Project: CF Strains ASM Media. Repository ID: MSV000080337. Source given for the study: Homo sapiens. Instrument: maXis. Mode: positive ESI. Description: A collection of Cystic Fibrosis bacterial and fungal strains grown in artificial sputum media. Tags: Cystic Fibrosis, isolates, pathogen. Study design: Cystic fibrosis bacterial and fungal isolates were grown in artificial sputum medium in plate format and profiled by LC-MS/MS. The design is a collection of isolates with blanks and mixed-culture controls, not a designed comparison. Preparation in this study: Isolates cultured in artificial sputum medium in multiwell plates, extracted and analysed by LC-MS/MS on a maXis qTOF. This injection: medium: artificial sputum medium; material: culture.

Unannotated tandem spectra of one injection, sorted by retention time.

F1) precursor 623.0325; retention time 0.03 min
质荷比|相对强度
287.9476|2138
331.9555|1656
351.9592|1346
393.9682|1517
413.9752|3208
415.9709|2570
435.8078|1363
455.9915|2605
475.9949|2104
477.9850|4952
540.0062|9743
541.0078|2725
558.0157|2311
623.0314|10000

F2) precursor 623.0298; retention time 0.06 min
质荷比|相对强度
309.9506|1807
331.9466|1772
351.9579|1628
353.9599|1825
373.9588|1807
413.9698|2506
415.9698|1772
455.9865|2200
457.9830|1574
477.9897|5171
540.0084|10000
558.0115|3471
559.0441|1753
623.0316|6762

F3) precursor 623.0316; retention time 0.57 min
质荷比|相对强度
267.9368|1667
287.9427|1913
351.9692|1990
393.9735|1686
411.9909|1572
413.9716|1649
415.9694|2312
455.9848|1724
475.9911|1629
477.9876|3866
478.9782|1572
540.0065|6197
558.0186|2577
623.0316|10000

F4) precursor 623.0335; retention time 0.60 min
质荷比|相对强度
228.9728|1724
351.9591|1475
393.9742|3602
413.9682|2472
415.9869|2126
455.9832|1877
457.9883|1514
475.9864|1820
477.9898|4713
506.1150|1456
539.9153|1609
540.0091|7453
558.0130|4943
623.0352|10000

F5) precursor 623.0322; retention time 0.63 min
质荷比|相对强度
291.9346|1682
329.9583|1560
393.9749|4196
413.9732|2478
415.9742|1439
455.9906|4162
457.9764|2565
475.9937|3155
477.9866|3866
540.0059|10000
558.0183|2636
559.0226|1560
602.0215|1508
623.0313|7835

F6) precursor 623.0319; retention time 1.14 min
质荷比|相对强度
249.9657|1494
289.9524|1740
331.9536|1617
393.9713|2056
413.9744|1529
415.9693|2549
455.9848|3920
457.9858|1477
475.9928|5025
477.9864|3252
540.0069|10000
541.0060|1880
558.0134|4674
623.0330|7346

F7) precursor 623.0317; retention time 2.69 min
质荷比|相对强度
269.9352|1415
329.9592|1544
393.9706|2010
413.9753|1978
415.9646|1254
433.9755|1640
455.9840|1254
457.9851|1351
475.9846|4117
477.9885|2685
540.0052|8683
541.0027|3603
558.0161|2187
623.0338|10000

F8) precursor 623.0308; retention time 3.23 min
质荷比|相对强度
96.9258|2098
285.0203|2021
290.9214|2487
292.9229|1969
351.9604|2357
393.9662|2254
413.9766|2514
415.9802|2410
455.9868|2280
475.9917|4870
477.9849|3886
540.0051|8318
558.0178|4094
623.0303|10000

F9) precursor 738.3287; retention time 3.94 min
质荷比|相对强度
115.0352|1503
136.0785|1244
207.1152|1432
235.1348|1760
236.1086|1292
252.0850|1831
383.1797|1385
481.2285|1221
568.0889|1503
644.0113|10000
645.0157|1292
645.1268|1432
659.2087|1338
717.1738|1714

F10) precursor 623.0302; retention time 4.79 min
质荷比|相对强度
330.9675|2126
351.9655|2053
371.9699|2343
395.9552|2948
413.9734|2174
415.9680|2488
434.9778|2223
455.9854|3382
475.9928|5651
477.9905|2996
540.0063|9228
558.0195|5772
621.0145|2150
623.0338|10000

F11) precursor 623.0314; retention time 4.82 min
质荷比|相对强度
168.0060|1507
291.9471|1507
352.0250|1285
413.9842|2140
415.9745|1353
455.9912|1850
457.9839|1969
475.9950|2946
477.9898|3495
540.0051|10000
558.0203|3992
559.0138|1336
602.0272|1370
623.0313|8922

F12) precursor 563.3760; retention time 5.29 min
质荷比|相对强度
150.0156|977
166.0665|1261
185.1579|800
238.1409|1101
264.9810|870
327.1781|923
332.1843|817
337.2357|1066
380.9570|1155
404.4760|1066
409.1349|923
537.0509|941
547.4659|1172
563.3768|10000
